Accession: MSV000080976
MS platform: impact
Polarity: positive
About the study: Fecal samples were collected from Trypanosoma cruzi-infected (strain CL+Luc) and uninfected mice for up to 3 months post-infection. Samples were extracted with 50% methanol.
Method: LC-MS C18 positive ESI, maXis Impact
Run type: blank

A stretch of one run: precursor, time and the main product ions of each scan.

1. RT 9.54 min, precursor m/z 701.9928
> 87.046  6
> 117.094  13
> 133.090  5
> 157.127  23
> 175.138  6
> 226.954  14
> 233.176  5
> 349.183  7
> 360.217  6
> 371.243  6
> 388.242  5
> 417.253  5
> 438.292  7
> 439.287  6
> 447.292  8
> 467.315  5
> 467.811  7
> 477.305  5
> 497.327  7
> 525.367  6
> 525.846  6
> 526.341  5
> 534.848  6
> 563.370  6
> 679.442  6
> 681.485  6
> 688.717  9
> 698.449  21
> 698.961  35
> 699.226  15
> 699.357  8
> 699.480  80
> 699.719  100
> 699.974  84
> 700.231  26
> 700.480  22

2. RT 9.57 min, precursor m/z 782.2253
> 87.049  42
> 108.091  33
> 115.080  36
> 117.095  91
> 157.107  33
> 157.127  44
> 175.137  87
> 186.126  41
> 233.178  41
> 313.201  26
> 380.248  58
> 389.253  53
> 409.269  76
> 409.771  36
> 438.290  77
> 438.794  40
> 447.295  77
> 467.314  81
> 467.814  46
> 496.332  100
> 496.833  46
> 505.335  68
> 525.354  62
> 525.858  33
> 554.374  62
> 554.875  36
> 563.379  55
> 583.398  51
> 583.897  30
> 612.417  35
> 621.421  50
> 622.423  31
> 679.459  63
> 680.466  29
> 737.502  58
> 738.503  35

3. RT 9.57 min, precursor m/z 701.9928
> 87.051  6
> 99.086  8
> 115.077  6
> 117.096  10
> 157.127  16
> 158.969  5
> 175.139  8
> 215.162  5
> 226.955  13
> 233.178  11
> 396.081  6
> 424.276  10
> 430.915  5
> 438.291  7
> 447.291  11
> 467.810  6
> 489.324  5
> 496.325  6
> 505.318  6
> 525.353  8
> 563.375  6
> 681.466  5
> 688.466  17
> 688.952  8
> 689.210  6
> 689.479  6
> 698.455  19
> 698.964  35
> 699.230  24
> 699.471  84
> 699.666  6
> 699.723  100
> 699.975  99
> 700.226  38
> 700.398  6
> 700.468  27

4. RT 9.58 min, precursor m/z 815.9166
> 87.049  100
> 99.085  24
> 115.083  28
> 117.095  58
> 157.125  26
> 175.136  52
> 186.130  17
> 203.131  19
> 233.175  39
> 380.248  18
> 389.259  24
> 402.262  23
> 409.267  27
> 409.773  20
> 431.281  20
> 433.277  22
> 438.289  41
> 447.292  28
> 460.302  22
> 467.313  20
> 489.324  22
> 491.321  19
> 496.332  17
> 496.836  21
> 525.349  22
> 547.359  16
> 547.871  18
> 554.374  21
> 563.380  32
> 576.391  25
> 605.407  20
> 605.912  22
> 607.402  19
> 621.422  16
> 781.534  20
> 795.540  27

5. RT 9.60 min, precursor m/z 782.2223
> 87.050  54
> 99.086  51
> 115.081  43
> 117.095  100
> 157.109  34
> 157.126  44
> 175.137  82
> 186.128  57
> 215.150  31
> 233.179  52
> 380.246  60
> 380.750  44
> 389.255  79
> 409.271  84
> 409.771  40
> 438.292  96
> 438.793  50
> 447.294  81
> 467.311  89
> 467.813  52
> 496.331  96
> 496.832  52
> 505.339  77
> 525.353  71
> 525.854  56
> 554.374  76
> 554.875  34
> 563.377  78
> 583.393  58
> 583.896  41
> 612.416  29
> 612.919  29
> 621.420  72
> 679.460  78
> 737.502  86
> 738.508  34

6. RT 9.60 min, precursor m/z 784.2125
> 99.085  7
> 117.096  14
> 157.108  7
> 157.125  8
> 175.137  12
> 186.127  12
> 215.148  8
> 233.178  8
> 273.190  6
> 351.228  9
> 380.247  11
> 380.747  6
> 389.253  15
> 409.270  17
> 409.770  9
> 438.290  22
> 438.792  12
> 447.292  19
> 467.312  24
> 467.811  15
> 496.331  26
> 496.832  13
> 505.336  15
> 525.351  20
> 525.853  14
> 554.375  16
> 554.875  9
> 563.377  12
> 583.389  9
> 583.892  9
> 612.415  9
> 621.419  13
> 679.460  14
> 737.499  18
> 738.508  7
> 784.211  100

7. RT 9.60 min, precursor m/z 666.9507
> 87.050  12
> 99.086  8
> 117.097  11
> 157.121  7
> 175.135  13
> 177.119  8
> 226.953  14
> 233.179  10
> 388.238  11
> 409.275  11
> 410.253  9
> 438.293  9
> 447.296  11
> 460.299  8
> 467.311  18
> 467.819  8
> 490.318  8
> 496.330  8
> 497.322  7
> 504.327  9
> 505.336  9
> 525.359  8
> 526.349  9
> 527.339  8
> 554.378  12
> 555.365  14
> 563.377  8
> 584.389  9
> 598.403  8
> 612.413  8
> 621.436  8
> 623.393  7
> 642.428  10
> 663.435  11
> 663.941  10
> 666.955  100

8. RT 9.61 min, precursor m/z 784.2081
> 115.080  6
> 117.095  13
> 157.126  6
> 175.137  8
> 186.128  10
> 215.149  5
> 233.178  9
> 351.228  9
> 371.243  6
> 380.248  12
> 389.253  9
> 409.267  18
> 409.771  9
> 438.290  18
> 438.792  10
> 447.291  15
> 467.311  20
> 467.810  12
> 496.330  20
> 496.833  10
> 505.336  11
> 525.352  19
> 525.855  10
> 526.357  8
> 554.373  17
> 554.874  8
> 563.373  11
> 583.394  9
> 583.899  5
> 612.412  8
> 621.415  11
> 641.433  6
> 679.461  13
> 737.502  12
> 738.508  6
> 784.209  100

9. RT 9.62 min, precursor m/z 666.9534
> 99.087  11
> 108.090  10
> 117.095  19
> 157.127  11
> 175.135  10
> 226.954  9
> 233.176  11
> 291.223  9
> 380.242  11
> 381.242  9
> 389.252  9
> 409.266  9
> 410.266  8
> 417.265  9
> 438.289  12
> 439.277  8
> 447.294  13
> 467.311  9
> 467.813  8
> 468.310  10
> 482.313  8
> 496.331  10
> 496.831  8
> 497.318  8
> 504.332  10
> 505.328  12
> 518.342  9
> 525.349  13
> 526.341  13
> 554.869  10
> 583.402  9
> 584.890  13
> 641.435  10
> 663.446  15
> 664.465  8
> 666.951  100

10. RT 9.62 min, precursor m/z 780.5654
> 99.085  29
> 117.095  67
> 157.108  28
> 157.125  26
> 175.137  52
> 186.127  38
> 215.150  29
> 233.177  36
> 313.202  24
> 351.231  33
> 380.248  48
> 380.751  21
> 389.252  50
> 409.269  69
> 409.769  26
> 438.291  100
> 438.790  39
> 447.294  56
> 467.311  82
> 467.811  46
> 496.333  77
> 496.832  45
> 505.336  45
> 525.352  71
> 525.854  39
> 554.374  57
> 554.880  29
> 563.374  36
> 583.394  31
> 583.895  26
> 612.415  35
> 612.919  22
> 621.418  41
> 679.462  44
> 737.503  50
> 738.513  26

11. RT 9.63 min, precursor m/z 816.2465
> 87.049  10
> 99.086  6
> 115.081  8
> 117.097  14
> 157.124  6
> 175.136  14
> 215.150  6
> 233.179  10
> 402.259  5
> 431.280  6
> 438.288  5
> 447.294  5
> 460.302  5
> 467.313  7
> 467.808  5
> 489.325  7
> 489.826  4
> 490.323  6
> 491.320  5
> 496.334  7
> 496.831  5
> 505.338  5
> 518.341  8
> 525.355  7
> 547.370  6
> 554.374  7
> 576.390  5
> 583.400  5
> 605.412  5
> 665.448  5
> 679.465  6
> 723.478  6
> 737.500  5
> 781.524  6
> 795.538  9
> 814.537  100

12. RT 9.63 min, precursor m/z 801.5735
> 99.086  38
> 117.095  54
> 157.123  29
> 175.136  46
> 186.130  22
> 215.148  23
> 233.179  33
> 351.227  22
> 380.252  24
> 389.254  37
> 409.265  45
> 409.769  20
> 438.290  61
> 447.292  52
> 467.312  60
> 496.332  52
> 496.834  25
> 505.336  40
> 525.357  43
> 554.375  38
> 554.875  26
> 563.370  26
> 583.399  36
> 612.414  20
> 621.419  34
> 679.463  39
> 680.459  19
> 737.499  39
> 783.536  30
> 783.882  32
> 795.544  46
> 796.553  19
> 798.218  74
> 798.550  94
> 798.884  100
> 799.224  51
